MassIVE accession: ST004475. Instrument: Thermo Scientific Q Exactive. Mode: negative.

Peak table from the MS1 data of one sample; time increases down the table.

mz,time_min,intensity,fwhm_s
103.004,12.88,3.8e5,29
96.976,12.88,8.1e4,45
177.040,12.88,6.2e4,20
179.056,12.88,3.3e4,29
203.056,12.89,4.4e4,16
105.955,12.90,5.0e4,6
189.040,12.90,4.3e4,16
98.972,12.91,5.0e4,9
175.025,12.93,4.2e4,10
171.911,12.93,3.4e4,11
163.025,12.95,3.3e4,10
156.999,12.99,9.3e4,9
173.009,13.00,3.2e4,18
156.998,13.02,8.1e4,4
111.009,13.03,3.3e5,20
174.947,13.03,1.9e5,46
160.935,13.04,1.1e5,18
294.993,13.04,8.3e4,16
505.988,13.04,7.9e4,21
336.887,13.04,6.6e4,30
96.939,13.05,1.2e5,7
314.905,13.05,6.0e4,26
196.895,13.05,6.0e4,15
114.934,13.05,4.8e4,17
105.955,13.05,3.8e4,5
78.936,13.05,3.3e4,32
134.895,13.07,1.8e5,16
97.000,13.07,1.2e5,11
106.041,13.07,9.0e4,17
117.929,13.07,8.7e4,18
98.974,13.07,7.2e4,49
194.906,13.08,2.7e5,19
159.939,13.08,6.2e4,15
184.098,13.08,5.8e4,12
136.892,13.08,5.7e4,14
191.104,13.08,4.6e4,22
195.906,13.08,3.7e4,19
158.939,13.09,2.4e5,19
193.024,13.09,6.4e4,20
102.056,13.09,6.2e4,13
105.955,13.09,4.6e4,17
131.091,13.09,3.3e4,13
140.964,13.10,1.5e5,4
159.965,13.10,6.6e4,26
129.077,13.10,3.2e4,4
96.939,13.11,1.2e5,8
83.001,13.12,3.9e4,11
190.936,13.12,3.8e4,15
154.941,13.12,3.5e4,11
78.937,13.12,3.3e4,11
194.946,13.13,2.6e5,27
176.936,13.14,1.2e5,27
141.071,13.15,1.6e5,8
97.000,13.15,1.2e5,8
78.981,13.15,3.4e4,32
140.964,13.17,1.6e5,5
96.960,13.20,1.9e5,7
140.963,13.21,1.5e5,7
96.939,13.21,9.7e4,7
97.000,13.22,1.0e5,11
156.999,13.22,9.7e4,12
141.070,13.26,1.6e5,14
105.955,13.28,4.3e4,5
156.999,13.30,9.7e4,4
155.063,13.32,3.4e4,35
140.963,13.36,1.6e5,3
96.939,13.39,7.7e4,10
83.001,13.39,3.6e4,12
154.941,13.39,3.2e4,9
97.000,13.40,9.6e4,13
141.070,13.43,1.6e5,6
156.999,13.45,1.0e5,6
83.001,13.46,3.9e4,23
122.034,13.47,1.4e5,3
96.939,13.51,6.8e4,4
83.001,13.51,3.5e4,4
154.941,13.51,3.2e4,4
141.071,13.53,1.6e5,6
97.000,13.53,7.5e4,13
83.049,13.53,3.9e4,13
155.063,13.53,3.4e4,12
141.070,13.62,1.6e5,6
141.071,13.65,1.6e5,3
115.004,13.65,3.8e4,25
140.963,13.68,1.6e5,10
154.940,13.68,3.4e4,34
141.071,13.71,1.6e5,12
97.000,13.71,6.4e4,10
105.955,13.77,4.5e4,21
96.939,13.78,6.2e4,6
83.001,13.78,3.6e4,6
154.941,13.78,3.3e4,5
140.963,13.85,1.7e5,11
96.939,13.85,6.2e4,6
83.001,13.85,3.8e4,7
154.940,13.85,3.5e4,7
156.998,13.86,1.0e5,29
105.955,13.88,4.7e4,16
155.063,13.90,3.4e4,19
83.049,13.91,3.9e4,37
141.071,13.93,1.6e5,8
97.000,13.93,6.0e4,10
98.974,13.93,3.7e4,9
140.963,13.96,1.4e5,4
171.139,14.01,1.0e5,382
129.092,14.03,6.4e4,352
140.964,14.06,1.6e5,9
115.004,14.07,4.0e4,9
98.974,14.07,3.6e4,8
156.998,14.08,1.0e5,13
97.000,14.08,5.6e4,11
141.071,14.09,1.6e5,6
96.939,14.12,5.4e4,6
96.939,14.13,5.4e4,33
140.963,14.14,1.6e5,6
83.001,14.14,3.9e4,4
154.940,14.14,3.4e4,4
141.070,14.15,1.5e5,4
132.868,14.19,2.1e5,40
134.895,14.19,1.9e5,3
116.973,14.19,9.5e4,3
134.866,14.19,9.2e4,11
136.892,14.19,6.9e4,3
98.967,14.19,6.4e4,3
136.863,14.19,5.2e4,21
83.001,14.21,3.5e4,4
154.940,14.21,3.3e4,4
141.071,14.24,1.6e5,14
97.000,14.24,5.4e4,6
155.063,14.24,3.4e4,17
83.001,14.26,3.3e4,4
140.964,14.27,1.6e5,2
140.963,14.33,1.5e5,8
115.004,14.35,3.7e4,13
136.863,14.41,3.2e4,10
141.070,14.43,1.4e5,4
97.001,14.46,4.3e4,4
140.964,14.49,1.6e5,8
141.071,14.51,1.6e5,9
156.998,14.51,1.0e5,22
157.123,14.57,1.8e5,530
97.001,14.63,4.3e4,8
83.001,14.63,4.1e4,15
154.940,14.63,3.5e4,25
140.963,14.64,1.6e5,13
96.939,14.66,5.0e4,15
136.863,14.66,3.3e4,4
140.964,14.72,1.5e5,3
141.070,14.77,1.6e5,8
115.004,14.77,3.4e4,5
92.975,14.79,2.3e5,3
94.972,14.79,8.0e4,3
72.993,14.79,6.0e4,3
99.009,14.79,6.0e4,7
143.991,14.79,6.0e4,115
128.045,14.79,4.2e4,17
112.999,14.79,3.9e4,4
76.012,14.79,3.6e4,4
141.071,14.82,1.6e5,9
140.963,14.86,1.6e5,4
141.071,14.94,1.3e5,3
204.971,14.94,6.6e4,106
97.001,14.94,3.9e4,4
96.939,14.95,4.6e4,8
141.070,14.96,1.5e5,6
83.049,14.97,3.2e4,23
140.963,14.98,1.6e5,9
181.009,15.03,9.0e4,133
162.960,15.03,4.5e4,105
156.998,15.04,1.1e5,42
198.954,15.05,4.7e4,130
148.906,15.08,4.9e4,44
98.974,15.13,3.3e4,14
83.001,15.25,3.5e4,4
155.063,15.26,3.4e4,21
246.981,15.29,5.3e4,120
83.001,15.33,4.4e4,31
156.998,15.34,1.1e5,4
140.964,15.37,1.8e5,13
134.865,15.37,1.0e5,24
219.087,15.37,3.9e4,55
122.061,15.37,3.7e4,25
291.145,15.37,3.3e4,24
86.025,15.38,3.9e4,12
224.803,15.40,6.2e4,14
136.863,15.40,4.4e4,9
140.963,15.41,1.8e5,4
203.023,15.41,4.8e4,29
116.044,15.42,5.3e4,101
98.025,15.43,3.6e5,2
117.056,15.43,2.0e5,18
141.070,15.43,1.8e5,16
116.035,15.43,1.7e5,2
293.176,15.43,1.7e5,7
128.035,15.43,1.5e5,34
130.051,15.43,1.3e5,2
269.212,15.43,1.1e5,3
144.067,15.43,1.1e5,2
158.082,15.43,8.5e4,2
297.243,15.43,7.6e4,24
97.000,15.43,6.9e4,21
159.103,15.43,6.7e4,12
92.034,15.43,6.7e4,3
173.082,15.43,6.5e4,26
100.004,15.43,6.4e4,23
116.973,15.43,6.1e4,2
172.098,15.43,5.2e4,2
121.073,15.43,5.1e4,7
83.049,15.43,5.0e4,21
173.118,15.43,4.6e4,11
77.015,15.43,4.3e4,5
215.051,15.43,3.7e4,17
127.015,15.43,3.5e4,4
153.017,15.43,3.2e4,8
140.964,15.45,1.8e5,10
213.015,15.45,5.5e4,333
83.001,15.47,3.8e4,16
202.026,15.48,4.1e4,22
131.071,15.50,1.6e5,15
145.087,15.50,7.8e4,14
127.997,15.50,6.3e4,19
213.150,15.50,5.9e4,4
299.202,15.50,5.8e4,9
271.228,15.50,4.4e4,5
96.960,15.52,3.4e5,18
201.025,15.52,3.1e5,29
130.061,15.52,2.5e5,6
174.992,15.53,1.9e5,24
74.024,15.53,1.7e5,28
102.056,15.53,1.3e5,23
184.098,15.53,1.0e5,13
133.051,15.53,8.8e4,38
132.982,15.53,5.3e4,9
99.047,15.53,5.1e4,11
505.988,15.53,3.6e4,17
279.233,15.53,3.2e4,26
215.838,15.54,1.8e5,11
191.056,15.54,9.5e4,23
217.836,15.54,7.5e4,10
105.955,15.54,5.4e4,30
165.078,15.54,3.9e4,15
238.910,15.54,3.4e4,18
298.932,15.55,6.8e4,31
115.004,15.55,6.8e4,25
136.892,15.55,4.9e4,10
189.040,15.55,3.9e4,18
158.939,15.56,1.7e5,21
134.895,15.56,1.6e5,8
99.926,15.56,1.6e5,18
143.916,15.56,1.2e5,17
117.929,15.56,1.1e5,7
163.025,15.56,9.8e4,10
98.972,15.56,9.7e4,6
177.040,15.56,6.7e4,25
78.936,15.56,6.4e4,4
114.934,15.56,4.6e4,9
78.981,15.56,3.6e4,7
96.976,15.57,1.5e5,13
336.887,15.57,1.1e5,9
129.019,15.57,1.0e5,25
173.009,15.57,6.3e4,10
434.864,15.57,5.9e4,7
252.924,15.57,5.4e4,131
254.959,15.57,5.3e4,8
456.846,15.57,4.0e4,7
276.895,15.57,3.1e4,45
216.928,15.58,3.8e5,10
159.965,15.58,1.8e5,20
314.905,15.58,1.8e5,8
412.882,15.58,9.5e4,5
198.918,15.58,8.1e4,10
197.895,15.58,5.2e4,5
205.035,15.58,4.6e4,11
532.841,15.58,4.1e4,5
337.040,15.58,3.9e4,18
274.872,15.58,3.6e4,5
334.880,15.58,3.4e4,7
118.999,15.58,3.4e4,7
510.859,15.58,3.3e4,5
98.974,15.59,1.6e5,15
179.056,15.59,6.9e4,13
236.903,15.59,4.2e4,7
121.073,15.59,4.1e4,12
292.923,15.60,1.7e5,6
242.080,15.60,6.7e4,6
138.980,15.60,4.8e4,11
140.977,15.60,4.4e4,14
254.913,15.61,2.3e5,9
80.963,15.61,5.6e4,8
158.925,15.61,3.9e4,9
168.043,15.61,3.7e4,6
164.072,15.62,1.1e5,10
135.051,15.62,8.7e4,13
145.098,15.62,7.9e4,15
119.077,15.62,7.2e4,4
124.040,15.62,6.9e4,23
151.051,15.62,5.8e4,16
221.067,15.62,5.8e4,15
117.075,15.62,4.4e4,22
196.073,15.62,3.7e4,11
132.946,15.62,3.2e4,9
148.028,15.63,3.5e4,12
234.914,15.64,3.7e4,24
220.073,15.65,7.7e4,14
96.939,15.67,2.2e5,14
156.998,15.67,1.4e5,12
301.217,15.67,6.2e4,16
303.233,15.67,6.0e4,16
280.910,15.67,3.7e4,57
121.074,15.69,8.0e4,3
155.064,15.69,3.8e4,7
111.020,15.70,3.8e5,4
96.960,15.70,2.7e5,5
120.988,15.70,1.0e5,3
105.017,15.70,9.8e4,6
124.052,15.70,9.2e4,16
137.036,15.70,9.1e4,13
92.034,15.70,8.2e4,3
118.051,15.70,8.1e4,3
123.036,15.70,7.0e4,3
346.260,15.70,5.9e4,15
158.082,15.70,5.5e4,3
104.021,15.70,4.5e4,10
191.113,15.70,3.5e4,9
165.038,15.70,3.1e4,4
96.960,15.76,2.6e5,2
281.248,15.79,9.3e4,36
95.010,15.79,3.7e4,11
175.946,15.80,3.2e4,57
141.070,15.81,1.1e5,14
96.960,15.82,2.6e5,4
121.032,15.82,5.1e4,4
135.045,15.84,1.1e5,28
224.166,15.84,9.3e4,3
243.124,15.84,6.6e4,6
187.134,15.84,4.9e4,5
201.150,15.84,4.1e4,6
137.061,15.84,3.7e4,3
221.155,15.84,3.7e4,4
137.072,15.84,3.4e4,6
190.936,15.85,3.7e4,20
78.937,15.85,3.1e4,20
96.960,15.89,2.5e5,4
154.940,15.89,6.4e4,19
119.077,15.90,3.1e4,9
96.939,15.91,1.2e5,8
140.964,15.92,1.0e5,8
97.001,15.92,1.0e5,8
154.941,15.92,6.1e4,7
293.997,15.96,5.0e4,126
200.943,15.97,7.2e4,145
98.974,15.97,6.8e4,60
96.960,15.98,2.5e5,4
141.071,16.01,1.1e5,9
173.957,16.02,3.1e4,12
294.993,16.03,1.9e5,128
140.964,16.04,9.6e4,3
154.941,16.04,6.0e4,4
155.063,16.06,6.5e4,2
98.025,16.09,2.8e5,2
130.061,16.09,2.4e5,2
124.052,16.09,1.4e5,2
92.034,16.09,1.3e5,2
116.035,16.09,1.1e5,2
120.988,16.09,1.1e5,4
124.040,16.09,1.1e5,2
121.074,16.09,9.4e4,2
130.051,16.09,8.1e4,2
90.028,16.09,7.5e4,2
118.051,16.09,7.4e4,2
221.067,16.09,6.6e4,2
123.036,16.09,6.5e4,2
165.078,16.09,6.1e4,3
77.015,16.09,5.9e4,4
144.067,16.09,4.7e4,2
191.113,16.09,4.7e4,5
158.082,16.09,4.6e4,3
196.073,16.09,4.5e4,2
127.051,16.09,4.5e4,2
165.067,16.09,4.5e4,2
155.083,16.09,3.8e4,4
153.067,16.09,3.7e4,2
197.093,16.09,3.6e4,11
139.051,16.09,3.6e4,6
76.012,16.09,3.5e4,5
104.035,16.09,3.2e4,5
254.115,16.09,3.2e4,4
141.067,16.09,3.2e4,3
132.057,16.09,3.1e4,3
95.011,16.12,4.5e4,6
278.921,16.14,3.2e4,143
94.951,16.16,4.9e4,19
140.963,16.17,1.1e5,9
154.940,16.17,6.9e4,19
96.960,16.21,2.3e5,3
346.260,16.21,5.3e4,4
119.076,16.21,4.2e4,7
141.070,16.22,1.1e5,4
97.000,16.22,1.0e5,4
95.010,16.22,4.4e4,4
